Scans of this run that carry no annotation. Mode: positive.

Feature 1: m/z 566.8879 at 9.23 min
226.9509 ... 1000 | 158.9634 ... 468 | 362.9388 ... 179 | 159.9641 ... 146 | 394.3086 ... 146 | 200.9528 ... 139 | 263.9218 ... 131 | 90.9765 ... 124 | 304.9129 ... 118 | 328.0892 ... 118
226.9157 ... 110 | 366.2121 ... 105 | 360.3252 ... 101 | 277.1718 ... 93 | 173.0769 ... 82 | 440.2919 ... 82 | 496.3969 ... 76 | 406.3416 ... 74 | 194.1041 ... 72 | 538.2474 ... 72
394.2414 ... 70 | 562.7039 ... 70 | 533.3092 ... 65 | 298.9615 ... 57 | 497.2819 ... 57 | 350.2086 ... 44 | 366.1321 ... 40

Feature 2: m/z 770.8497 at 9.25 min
226.9488 ... 1000 | 362.9244 ... 961 | 430.9116 ... 732 | 431.9169 ... 312 | 294.9338 ... 242 | 498.9334 ... 226 | 90.9820 ... 184 | 497.2678 ... 142 | 566.8792 ... 142 | 447.8990 ... 139
767.5016 ... 139 | 393.3127 ... 128 | 158.9686 ... 125 | 238.0325 ... 125 | 364.9216 ... 125 | 498.8999 ... 125 | 150.1252 ... 123 | 379.9030 ... 123 | 402.2393 ... 120 | 460.9142 ... 120
768.6765 ... 114 | 767.6276 ... 111 | 705.4702 ... 109 | 412.8215 ... 106 | 427.8648 ... 106 | 650.8514 ... 106 | 698.4680 ... 106 | 561.8394 ... 103 | 703.8695 ... 103 | 413.2624 ... 100
437.3230 ... 100 | 499.8273 ... 100 | 727.1855 ... 100 | 242.9210 ... 97 | 393.2851 ... 95 | 767.6946 ... 89

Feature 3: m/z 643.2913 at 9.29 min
643.2958 ... 1000 | 226.9496 ... 248 | 245.1328 ... 181 | 442.3382 ... 181 | 100.1209 ... 175 | 404.9084 ... 175 | 315.1920 ... 157 | 446.9081 ... 157 | 336.9234 ... 155 | 195.0043 ... 149
641.1283 ... 149 | 227.9521 ... 134 | 158.9645 ... 131 | 243.9409 ... 131 | 362.9267 ... 122 | 641.5920 ... 122 | 256.2363 ... 117 | 378.9167 ... 111 | 363.9359 ... 108 | 447.8932 ... 108
623.3890 ... 108 | 581.4555 ... 105 | 641.4105 ... 105 | 216.9173 ... 102 | 515.8858 ... 99 | 372.1714 ... 96 | 517.1296 ... 96 | 518.5018 ... 96 | 307.1633 ... 93 | 302.1750 ... 90
394.8993 ... 87 | 506.1503 ... 85 | 592.8604 ... 85 | 146.9845 ... 67 | 301.2140 ... 67 | 640.2971 ... 52

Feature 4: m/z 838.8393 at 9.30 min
430.9126 ... 1000 | 226.9506 ... 237 | 362.9278 ... 231 | 294.9404 ... 149 | 836.4969 ... 147 | 363.9245 ... 139 | 158.9642 ... 123 | 566.8932 ... 115 | 496.3170 ... 108 | 450.3563 ... 106
627.1212 ... 106 | 174.9416 ... 104 | 431.9248 ... 102 | 411.1959 ... 100 | 413.2567 ... 100 | 432.7967 ... 100 | 776.3917 ... 100 | 285.9319 ... 98 | 217.1033 ... 96 | 499.9103 ... 94
432.9271 ... 90 | 157.0907 ... 88 | 216.9290 ... 88 | 498.9030 ... 88 | 558.8605 ... 88 | 719.8613 ... 88 | 514.8873 ... 86 | 771.4809 ... 84 | 776.7966 ... 82 | 311.9362 ... 80
699.4454 ... 80 | 215.0834 ... 78 | 500.8986 ... 78 | 636.8974 ... 76 | 744.8392 ... 76 | 771.5472 ... 76

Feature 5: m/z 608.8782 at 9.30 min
200.9503 ... 1000 | 226.9499 ... 412 | 336.9283 ... 240 | 606.4031 ... 196 | 517.0753 ... 162 | 542.8536 ... 154 | 223.2828 ... 140 | 242.9286 ... 140 | 405.9182 ... 140 | 201.9587 ... 137
268.9401 ... 137 | 475.3978 ... 130 | 179.0667 ... 127 | 310.9207 ... 120 | 523.2346 ... 120 | 268.9679 ... 118 | 294.9502 ... 113 | 404.9044 ... 113 | 390.8560 ... 110 | 224.0210 ... 103
267.8203 ... 103 | 394.3023 ... 103 | 409.8854 ... 103 | 513.3260 ... 103 | 269.0430 ... 100 | 265.9692 ... 93 | 316.1503 ... 93 | 362.9229 ... 93 | 282.1485 ... 91 | 531.3325 ... 91
607.2856 ... 88 | 248.0392 ... 83 | 406.9493 ... 83 | 158.9620 ... 76 | 272.9087 ... 74 | 459.0474 ... 74

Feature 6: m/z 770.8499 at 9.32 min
226.9512 ... 1000 | 362.9276 ... 576 | 430.9127 ... 468 | 158.9644 ... 306 | 294.9433 ... 251 | 472.8922 ... 125 | 193.0913 ... 118 | 227.9519 ... 118 | 498.8308 ... 118 | 388.8712 ... 105
540.9074 ... 101 | 416.1825 ... 99 | 294.2156 ... 97 | 363.9213 ... 97 | 429.1564 ... 97 | 498.8914 ... 95 | 364.9310 ... 91 | 702.8438 ... 91 | 413.2709 ... 89 | 457.3345 ... 89
397.1922 ... 86 | 431.9397 ... 86 | 433.9273 ... 86 | 710.7219 ... 86 | 295.9502 ... 84 | 558.8733 ... 80 | 705.4843 ... 78 | 358.3006 ... 76 | 619.5336 ... 76 | 707.7380 ... 74
768.5092 ... 74 | 729.1870 ... 72 | 769.0942 ... 72 | 704.9188 ... 70 | 303.1268 ... 68 | 432.9164 ... 68

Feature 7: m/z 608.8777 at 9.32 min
200.9519 ... 1000 | 336.9270 ... 382 | 310.9170 ... 295 | 158.9644 ... 152 | 199.1530 ... 145 | 593.2961 ... 138 | 226.9562 ... 136 | 309.1404 ... 136 | 491.2927 ... 130 | 329.1113 ... 127
606.4076 ... 123 | 242.9470 ... 116 | 541.6205 ... 116 | 210.9818 ... 114 | 265.9619 ... 109 | 270.9772 ... 107 | 472.9057 ... 100 | 521.2694 ... 89 | 425.2159 ... 87 | 404.9842 ... 85
247.0652 ... 83 | 574.8752 ... 83 | 607.3587 ... 83 | 268.9444 ... 80 | 337.9248 ... 80 | 245.1615 ... 78 | 201.9544 ... 74 | 363.0667 ... 69 | 238.1259 ... 67 | 514.8779 ... 67
243.8475 ... 65 | 203.1270 ... 62 | 516.8939 ... 60 | 509.7337 ... 56 | 341.0233 ... 54 | 201.2395 ... 51

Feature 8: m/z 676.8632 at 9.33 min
336.9251 ... 1000 | 226.9516 ... 351 | 404.9196 ... 275 | 472.9109 ... 180 | 540.8857 ... 177 | 566.8820 ... 167 | 593.8149 ... 137 | 517.3102 ... 131 | 227.9558 ... 125 | 362.9274 ... 112
270.9820 ... 110 | 305.1823 ... 106 | 621.3281 ... 106 | 268.9422 ... 104 | 608.9439 ... 104 | 405.9340 ... 102 | 281.1263 ... 100 | 437.8830 ... 100 | 338.9353 ... 98 | 430.9076 ... 96
674.5176 ... 96 | 393.2823 ... 90 | 511.9017 ... 90 | 446.8951 ... 86 | 168.0793 ... 84 | 420.8728 ... 84 | 582.8832 ... 84 | 294.9402 ... 82 | 337.9394 ... 82 | 363.9287 ... 82
242.9315 ... 76 | 473.9016 ... 76 | 647.8980 ... 73 | 200.9502 ... 71 | 265.9603 ... 71 | 514.8824 ... 71

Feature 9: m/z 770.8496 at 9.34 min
226.9511 ... 1000 | 362.9299 ... 389 | 430.9172 ... 256 | 158.9613 ... 191 | 498.9000 ... 96 | 243.9406 ... 93 | 421.9307 ... 92 | 432.9197 ... 92 | 228.9655 ... 90 | 393.2868 ... 82
294.9364 ... 79 | 310.9309 ... 79 | 446.8907 ... 77 | 281.0027 ... 76 | 497.8515 ... 76 | 431.9165 ... 73 | 347.1808 ... 70 | 518.8683 ... 70 | 227.9472 ... 67 | 403.3076 ... 67
431.9478 ... 65 | 608.8798 ... 65 | 702.8646 ... 64 | 634.9443 ... 63 | 242.9252 ... 61 | 291.9293 ... 60 | 433.9106 ... 60 | 566.8818 ... 60 | 501.0450 ... 58 | 631.1238 ... 57
652.5919 ... 57 | 645.2662 ... 55 | 669.1885 ... 54 | 413.2602 ... 51 | 566.9244 ... 51 | 631.0588 ... 51

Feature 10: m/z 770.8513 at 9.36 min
226.9523 ... 1000 | 430.9169 ... 638 | 362.9254 ... 357 | 294.9382 ... 327 | 158.9649 ... 250 | 200.9515 ... 223 | 363.9291 ... 205 | 336.9447 ... 190 | 485.3595 ... 150 | 498.8919 ... 137
431.9159 ... 132 | 343.2169 ... 130 | 325.2089 ... 122 | 498.9265 ... 122 | 636.2234 ... 122 | 227.9577 ... 120 | 404.9157 ... 120 | 201.9599 ... 117 | 361.0745 ... 115 | 140.1482 ... 112
373.2773 ... 112 | 701.5300 ... 112 | 258.0997 ... 110 | 399.2609 ... 110 | 684.9616 ... 107 | 394.8709 ... 102 | 478.8835 ... 100 | 731.5204 ... 95 | 224.9927 ... 93 | 673.9537 ... 90
566.8862 ... 88 | 413.9197 ... 85 | 488.8690 ... 85 | 608.8992 ... 83 | 499.8338 ... 80 | 567.5972 ... 80

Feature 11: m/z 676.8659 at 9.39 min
200.9540 ... 1000 | 336.9303 ... 899 | 226.9518 ... 260 | 252.8651 ... 203 | 396.8725 ... 193 | 401.9356 ... 190 | 404.9076 ... 190 | 474.1894 ... 180 | 482.3544 ... 180 | 375.9489 ... 177
307.1578 ... 161 | 362.9303 ... 161 | 280.1638 ... 149 | 430.9080 ... 149 | 592.3244 ... 149 | 356.2105 ... 146 | 405.9184 ... 146 | 674.5047 ... 146 | 129.9938 ... 139 | 404.9577 ... 139
294.8588 ... 136 | 582.8787 ... 136 | 265.9663 ... 133 | 423.2049 ... 127 | 493.9050 ... 123 | 544.3494 ... 120 | 131.9739 ... 117 | 323.2144 ... 117 | 439.5062 ... 117 | 566.8463 ... 114
471.1045 ... 111 | 572.3322 ... 108 | 211.0520 ... 101 | 353.1932 ... 101 | 589.2769 ... 92 | 635.2781 ... 92

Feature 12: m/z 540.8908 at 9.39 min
200.9507 ... 1000 | 226.9496 ... 325 | 538.5977 ... 167 | 158.9637 ... 136 | 119.0077 ... 128 | 202.9548 ... 122 | 221.9621 ... 122 | 331.1230 ... 122 | 268.9622 ... 111 | 441.2394 ... 108
446.9100 ... 106 | 270.9873 ... 100 | 242.9449 ... 97 | 363.2388 ... 89 | 539.3138 ... 89 | 421.2297 ... 86 | 217.9422 ... 83 | 184.8929 ... 81 | 329.2136 ... 69 | 366.2719 ... 67
538.2560 ... 67 | 203.2469 ... 58

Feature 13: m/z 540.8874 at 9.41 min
200.9523 ... 1000 | 226.9547 ... 157 | 158.9633 ... 135 | 129.9877 ... 120 | 273.2151 ... 104 | 181.0834 ... 99 | 446.8965 ... 95 | 173.0859 ... 91 | 268.9326 ... 87 | 336.9254 ... 85
132.9839 ... 83 | 265.9514 ... 81 | 439.0095 ... 79 | 277.1802 ... 73 | 300.3138 ... 73 | 355.8572 ... 73 | 230.9219 ... 72 | 492.5256 ... 72 | 201.9591 ... 68 | 310.9293 ... 68
378.9175 ... 66 | 409.1895 ... 66 | 242.9571 ... 60 | 510.2880 ... 60 | 203.0680 ... 58 | 224.8827 ... 58 | 508.8774 ... 54 | 506.6575 ... 48 | 174.9551 ... 44 | 506.9487 ... 41

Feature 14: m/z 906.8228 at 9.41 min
362.9308 ... 1000 | 430.9107 ... 717 | 226.9515 ... 428 | 498.9002 ... 283 | 566.8738 ... 228 | 770.8470 ... 225 | 634.8618 ... 200 | 242.9328 ... 172 | 620.8290 ... 172 | 634.9128 ... 169
588.6099 ... 163 | 499.9120 ... 157 | 838.8396 ... 157 | 431.9369 ... 151 | 702.8787 ... 151 | 227.9526 ... 145 | 641.8505 ... 135 | 625.8823 ... 132 | 363.9367 ... 129 | 648.9946 ... 126
336.9314 ... 123 | 771.4991 ... 123 | 396.8959 ... 120 | 631.2310 ... 120 | 566.9052 ... 117 | 835.5839 ... 117 | 715.8638 ... 114 | 323.0782 ... 108 | 570.8900 ... 108 | 505.2519 ... 105
777.7971 ... 105 | 294.9337 ... 102 | 500.9264 ... 102 | 498.9521 ... 98 | 566.1211 ... 98 | 569.2886 ... 98

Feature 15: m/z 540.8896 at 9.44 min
200.9501 ... 1000 | 158.9668 ... 188 | 268.9516 ... 140 | 472.7927 ... 131 | 239.1002 ... 122 | 402.8599 ... 122 | 339.1218 ... 115 | 326.9231 ... 104 | 203.0786 ... 100 | 129.9862 ... 93
204.9291 ... 93 | 201.9577 ... 88 | 226.9399 ... 86 | 228.9504 ... 86 | 538.4288 ... 86 | 295.1890 ... 82 | 200.9854 ... 81 | 336.9426 ... 79 | 239.1248 ... 70 | 320.8701 ... 68
310.9343 ... 63 | 538.5905 ... 56 | 305.1396 ... 54 | 282.2851 ... 52 | 201.0361 ... 47 | 404.9117 ... 47 | 313.9243 ... 45

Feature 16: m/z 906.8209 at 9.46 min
226.9550 ... 1000 | 430.9124 ... 859 | 158.9639 ... 604 | 362.9284 ... 577 | 498.9005 ... 557 | 566.8980 ... 292 | 702.8578 ... 221 | 559.4681 ... 201 | 734.8364 ... 195 | 549.3045 ... 181
568.8701 ... 174 | 200.9576 ... 171 | 431.9190 ... 171 | 637.2697 ... 168 | 479.2724 ... 164 | 566.9778 ... 164 | 440.8915 ... 161 | 500.9118 ... 161 | 404.9088 ... 154 | 434.8946 ... 148
637.3645 ... 148 | 744.8725 ... 148 | 412.8808 ... 144 | 667.8367 ... 144 | 243.9411 ... 138 | 377.2994 ... 138 | 634.8726 ... 138 | 661.4234 ... 138 | 432.9126 ... 134 | 569.9434 ... 134
294.9435 ... 128 | 430.9690 ... 121 | 797.7535 ... 121 | 589.2369 ... 117 | 905.1072 ... 117 | 830.8836 ... 114

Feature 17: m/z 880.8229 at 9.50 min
226.9541 ... 1000 | 200.9497 ... 492 | 540.8723 ... 462 | 404.9146 ... 390 | 472.8954 ... 384 | 787.8566 ... 334 | 336.9278 ... 292 | 158.9646 ... 282 | 407.0053 ... 213 | 242.9192 ... 197
608.8895 ... 197 | 638.8422 ... 193 | 430.9162 ... 190 | 217.1136 ... 184 | 743.4491 ... 177 | 651.8629 ... 171 | 699.4030 ... 167 | 266.9642 ... 161 | 295.9352 ... 161 | 519.9799 ... 161
469.9339 ... 157 | 681.8564 ... 157 | 744.4642 ... 157 | 393.2997 ... 151 | 746.4746 ... 151 | 514.9051 ... 148 | 362.9354 ... 144 | 770.9278 ... 144 | 265.9669 ... 141 | 825.7047 ... 141
582.8582 ... 138 | 378.9165 ... 134 | 609.4058 ... 128 | 745.4908 ... 128 | 854.8364 ... 128 | 367.3264 ... 125

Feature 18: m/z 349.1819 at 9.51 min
349.1835 ... 1000 | 186.0848 ... 142 | 265.1496 ... 136

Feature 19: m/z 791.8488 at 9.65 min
226.9513 ... 1000 | 441.3128 ... 322 | 336.9344 ... 308 | 472.9120 ... 308 | 608.8757 ... 304 | 404.9128 ... 266 | 158.9645 ... 232 | 200.9498 ... 208 | 396.8848 ... 201 | 430.9176 ... 197
560.8311 ... 197 | 265.9636 ... 194 | 243.9357 ... 190 | 174.9528 ... 187 | 245.9509 ... 183 | 289.9654 ... 183 | 516.7743 ... 183 | 446.9015 ... 180 | 530.5551 ... 180 | 317.1396 ... 177
447.8950 ... 177 | 485.2484 ... 177 | 498.9205 ... 177 | 362.8448 ... 173 | 313.9473 ... 170 | 362.9258 ... 170 | 448.9486 ... 170 | 676.8850 ... 166 | 588.2296 ... 163 | 641.4182 ... 163
642.8454 ... 163 | 379.9114 ... 159 | 531.8394 ... 159 | 653.3887 ... 156 | 666.8569 ... 156 | 522.3995 ... 152

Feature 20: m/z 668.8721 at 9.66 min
226.9506 ... 1000 | 566.8978 ... 229 | 430.9135 ... 193 | 379.9183 ... 177 | 641.1239 ... 163 | 362.9309 ... 152 | 318.2206 ... 149 | 466.2095 ... 149 | 530.9385 ... 144 | 208.9376 ... 138
227.9523 ... 138 | 665.6477 ... 138 | 312.1541 ... 130 | 599.8350 ... 127 | 665.5707 ... 127 | 294.9300 ... 124 | 397.1770 ... 124 | 666.4952 ... 124 | 431.9415 ... 122 | 498.8954 ... 122
380.9109 ... 119 | 535.4052 ... 119 | 276.2000 ... 116 | 592.8222 ... 116 | 602.8364 ... 116 | 404.9208 ... 113 | 463.8702 ... 113 | 326.8988 ... 110 | 467.2712 ... 110 | 530.6451 ... 110
621.8799 ... 110 | 200.9495 ... 108 | 461.8921 ... 108 | 466.5359 ... 108 | 394.8755 ... 105 | 472.8849 ... 102

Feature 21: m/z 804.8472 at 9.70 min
226.9508 ... 1000 | 514.8821 ... 481 | 362.9131 ... 374 | 634.8787 ... 332 | 294.9396 ... 287 | 430.9141 ... 284 | 158.9618 ... 274 | 498.8955 ... 219 | 721.5059 ... 190 | 447.8799 ... 181
430.9233 ... 177 | 636.8614 ... 177 | 431.9120 ... 171 | 441.2960 ... 171 | 637.3537 ... 171 | 532.9018 ... 168 | 738.5404 ... 165 | 443.2925 ... 161 | 404.9039 ... 145 | 548.3475 ... 145
336.9336 ... 142 | 340.1710 ... 139 | 770.8333 ... 132 | 381.2908 ... 129 | 386.2030 ... 129 | 394.8751 ... 126 | 566.8629 ... 126 | 531.8876 ... 123 | 703.8653 ... 123 | 539.2891 ... 116
599.5412 ... 116 | 244.9269 ... 113 | 787.5823 ... 113 | 446.8823 ... 110 | 464.8856 ... 110 | 499.8900 ... 110

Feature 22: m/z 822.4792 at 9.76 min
822.4844 ... 1000 | 226.9500 ... 210 | 200.9525 ... 155 | 430.9136 ... 140 | 158.9631 ... 126 | 286.9480 ... 100 | 294.9315 ... 100 | 404.9108 ... 91 | 605.3133 ... 89 | 718.8550 ... 86
553.8824 ... 85 | 686.8782 ... 85 | 161.0205 ... 78 | 336.9271 ... 78 | 800.5627 ... 78 | 406.9156 ... 74 | 598.8381 ... 71 | 608.8487 ... 71 | 608.8907 ... 71 | 813.8557 ... 71
473.3197 ... 69 | 480.8966 ... 69 | 755.4160 ... 69 | 362.0046 ... 66 | 498.9159 ... 66 | 540.8774 ... 66 | 819.5829 ... 66 | 552.8198 ... 64 | 744.8635 ... 64 | 446.8937 ... 63
448.2958 ... 63 | 472.9041 ... 63 | 481.8703 ... 61 | 577.2044 ... 61 | 685.4341 ... 61 | 816.1169 ... 61

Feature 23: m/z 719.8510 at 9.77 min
226.9473 ... 1000 | 310.9383 ... 469 | 336.9111 ... 390 | 265.9636 ... 384 | 378.9038 ... 367 | 242.9211 ... 279 | 463.8593 ... 252 | 226.9847 ... 229 | 243.9330 ... 226 | 362.9279 ... 207
464.8543 ... 197 | 401.9553 ... 193 | 598.8576 ... 193 | 379.9136 ... 187 | 244.9730 ... 180 | 394.8898 ... 180 | 717.5323 ... 180 | 312.1279 ... 177 | 232.9086 ... 174 | 430.9157 ... 174
174.9488 ... 164 | 294.9309 ... 161 | 671.4385 ... 161 | 158.9617 ... 157 | 185.1162 ... 157 | 200.9606 ... 157 | 245.1475 ... 157 | 472.9085 ... 157 | 651.2786 ... 157 | 276.9367 ... 154
446.8769 ... 154 | 355.2433 ... 148 | 540.8872 ... 144 | 637.2615 ... 144 | 654.3199 ... 144 | 423.2060 ... 141

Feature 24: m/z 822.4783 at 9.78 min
226.9515 ... 1000 | 822.4865 ... 663 | 158.9644 ... 292 | 174.9357 ... 274 | 362.9156 ... 237 | 379.9001 ... 222 | 315.1557 ... 219 | 430.8557 ... 215 | 462.8701 ... 215 | 425.9004 ... 211
430.9147 ... 207 | 483.1996 ... 196 | 455.2885 ... 185 | 294.9355 ... 182 | 463.8940 ... 182 | 598.9310 ... 182 | 669.1821 ... 182 | 229.1006 ... 178 | 621.8624 ... 174 | 689.2068 ... 174
756.5437 ... 170 | 363.9651 ... 167 | 566.9043 ... 167 | 582.0536 ... 167 | 106.9499 ... 163 | 129.9938 ... 163 | 498.9124 ... 163 | 676.8386 ... 163 | 745.8311 ... 163 | 243.9339 ... 156
341.3018 ... 156 | 474.9408 ... 156 | 487.0834 ... 156 | 615.2991 ... 152 | 472.9088 ... 148 | 498.8813 ... 148

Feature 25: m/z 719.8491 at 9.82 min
226.9527 ... 1000 | 378.9107 ... 389 | 362.9279 ... 321 | 243.9391 ... 273 | 242.9244 ... 256 | 177.0935 ... 193 | 446.9052 ... 190 | 581.4365 ... 185 | 174.9503 ... 170 | 447.1018 ... 168
310.9195 ... 156 | 381.2992 ... 153 | 498.9081 ... 153 | 227.9559 ... 151 | 293.2063 ... 151 | 472.9174 ... 151 | 310.8858 ... 148 | 422.8926 ... 148 | 465.2125 ... 148 | 532.8337 ... 148
649.2672 ... 148 | 194.0883 ... 145 | 265.9833 ... 145 | 391.3244 ... 145 | 230.9668 ... 142 | 270.9823 ... 142 | 447.9017 ... 139 | 451.2776 ... 139 | 360.3268 ... 136 | 363.9322 ... 136
404.9045 ... 136 | 459.9220 ... 136 | 464.9206 ... 136 | 540.8987 ... 134 | 393.2796 ... 131 | 329.2488 ... 128

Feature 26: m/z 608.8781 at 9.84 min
200.9513 ... 1000 | 226.9524 ... 356 | 336.9293 ... 269 | 158.9627 ... 171 | 242.9281 ... 166 | 201.9557 ... 160 | 447.9155 ... 146 | 372.9808 ... 114 | 393.2905 ... 107 | 265.9619 ... 103
336.8131 ... 100 | 362.9205 ... 100 | 270.9882 ... 96 | 202.9594 ... 93 | 243.9404 ... 93 | 556.8663 ... 91 | 430.9165 ... 89 | 294.9434 ... 86 | 434.8981 ... 86 | 476.8907 ... 86
245.0669 ... 80 | 249.1369 ... 80 | 447.1260 ... 80 | 310.9377 ... 78 | 315.1808 ... 77 | 488.8604 ... 77 | 471.0718 ... 75 | 203.0643 ... 73 | 600.8962 ... 73 | 197.9805 ... 71
378.9227 ... 71 | 396.8982 ... 71 | 605.4221 ... 71 | 288.1770 ... 68 | 147.9944 ... 66 | 304.9691 ... 62

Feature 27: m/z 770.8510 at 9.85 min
226.9494 ... 1000 | 362.9265 ... 717 | 430.9131 ... 522 | 158.9604 ... 274 | 294.9370 ... 149 | 200.9525 ... 113 | 594.8221 ... 99 | 770.8519 ... 89 | 498.8936 ... 86 | 227.9539 ... 85
251.1225 ... 83 | 429.2829 ... 82 | 430.9710 ... 78 | 276.9234 ... 73 | 159.0216 ... 69 | 403.3345 ... 67 | 637.1812 ... 65 | 702.8866 ... 64 | 732.4826 ... 64 | 364.9298 ... 61
502.8672 ... 61 | 339.0954 ... 58 | 431.9269 ... 58 | 202.9590 ... 57 | 571.1956 ... 57 | 556.8699 ... 56 | 694.8343 ... 55 | 366.8637 ... 53 | 218.9155 ... 51 | 381.3014 ... 51
363.9990 ... 50 | 530.8350 ... 49 | 579.9329 ... 49 | 641.1257 ... 49 | 363.9341 ... 48 | 746.7766 ... 48

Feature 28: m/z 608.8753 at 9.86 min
200.9508 ... 1000 | 158.9624 ... 207 | 336.9268 ... 171 | 265.9659 ... 113 | 401.9528 ... 79 | 516.9963 ... 70 | 198.9501 ... 67 | 223.1214 ... 65 | 226.9464 ... 63 | 306.2419 ... 63
130.9712 ... 58 | 270.9745 ... 56 | 174.9330 ... 54 | 569.4608 ... 53 | 324.1610 ... 50 | 405.3274 ... 49 | 606.4399 ... 48 | 164.9202 ... 47 | 378.8919 ... 46 | 607.3322 ... 46
242.9306 ... 44 | 345.1175 ... 44 | 268.8508 ... 43 | 239.9589 ... 42 | 378.2995 ... 42 | 531.3211 ... 42 | 585.9729 ... 42 | 181.0746 ... 41 | 320.8764 ... 41 | 404.9068 ... 41
202.9845 ... 40 | 404.9348 ... 40 | 606.3838 ... 40

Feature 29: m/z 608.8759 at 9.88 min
200.9511 ... 1000 | 226.9508 ... 525 | 336.9300 ... 217 | 268.9374 ... 177 | 158.9664 ... 171 | 265.9637 ... 127 | 540.3691 ... 110 | 144.9930 ... 104 | 242.9277 ... 99 | 448.9198 ... 95
243.9444 ... 94 | 366.1780 ... 94 | 606.3960 ... 94 | 298.9169 ... 90 | 228.9604 ... 88 | 266.9536 ... 88 | 201.9510 ... 87 | 249.1020 ... 87 | 549.3440 ... 87 | 573.8481 ... 87
413.2551 ... 83 | 107.9648 ... 81 | 404.9269 ... 80 | 450.1096 ... 80 | 491.3265 ... 80 | 129.9865 ... 78 | 268.9637 ... 78 | 471.3432 ... 78 | 216.9194 ... 76 | 273.1971 ... 76
446.9275 ... 76 | 459.2120 ... 71 | 270.9714 ... 69 | 90.9803 ... 67 | 135.0011 ... 67 | 460.2446 ... 60

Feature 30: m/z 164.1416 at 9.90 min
135.1034 ... 1000 | 134.0970 ... 848 | 148.1105 ... 443 | 150.1203 ... 225 | 164.1445 ... 152 | 119.0591 ... 150 | 149.1172 ... 150 | 147.0998 ... 139 | 132.0657 ... 137 | 119.0743 ... 130
91.0544 ... 128 | 137.1300 ... 123 | 131.0716 ... 119 | 134.9827 ... 119 | 136.1037 ... 119 | 115.0693 ... 117 | 162.1312 ... 117 | 107.0734 ... 115 | 146.0830 ... 108 | 120.0800 ... 106
133.0911 ... 106 | 121.0848 ... 104 | 133.0751 ... 95

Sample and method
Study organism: Scleractinia
Instrument: maXis
Preparation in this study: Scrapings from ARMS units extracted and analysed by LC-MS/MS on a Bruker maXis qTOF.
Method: maXis qTOF LC-MS
Setting: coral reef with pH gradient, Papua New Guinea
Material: ARMS unit scrapings
Project: Papua New Guinea pH gradient ARMS
Repository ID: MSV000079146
